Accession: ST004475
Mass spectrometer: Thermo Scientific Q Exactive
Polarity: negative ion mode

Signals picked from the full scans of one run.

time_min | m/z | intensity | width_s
5.60 | 552.876 | 1.2e5 | 6
5.60 | 258.964 | 1.2e5 | 6
5.60 | 436.906 | 1.0e5 | 5
5.60 | 882.764 | 8.5e4 | 5
5.60 | 450.614 | 8.4e4 | 5
5.60 | 139.976 | 7.7e4 | 6
5.60 | 728.878 | 7.7e4 | 6
5.60 | 172.985 | 7.5e4 | 7
5.60 | 590.832 | 7.4e4 | 6
5.61 | 686.811 | 3.0e5 | 6
5.61 | 353.160 | 1.8e5 | 5
5.61 | 144.973 | 1.6e5 | 9
5.61 | 604.865 | 8.1e4 | 5
5.61 | 451.231 | 5.6e4 | 4
5.61 | 316.978 | 5.0e4 | 2
5.61 | 155.501 | 4.8e4 | 6
5.61 | 746.832 | 4.2e4 | 5
5.62 | 230.923 | 5.1e4 | 6
5.63 | 137.996 | 6.4e4 | 3
5.64 | 140.963 | 3.2e5 | 3
5.64 | 294.960 | 1.1e5 | 14
5.64 | 392.880 | 9.2e4 | 12
5.64 | 490.914 | 7.3e4 | 5
5.64 | 315.983 | 4.1e4 | 9
5.64 | 736.793 | 3.5e4 | 5
5.65 | 239.997 | 1.5e5 | 13
5.65 | 187.001 | 4.0e4 | 10
5.65 | 394.935 | 3.6e4 | 4
5.65 | 217.107 | 3.5e4 | 9
5.66 | 147.068 | 3.2e5 | 3
5.66 | 418.974 | 1.5e5 | 5
5.66 | 392.937 | 1.1e5 | 13
5.66 | 294.903 | 1.1e5 | 9
5.66 | 243.010 | 1.1e5 | 9
5.66 | 256.947 | 8.4e4 | 3
5.66 | 94.030 | 4.5e4 | 9
5.66 | 182.955 | 9.1e4 | 7
5.66 | 411.982 | 6.7e4 | 6
5.66 | 314.005 | 6.0e4 | 5
5.66 | 153.092 | 4.3e4 | 7
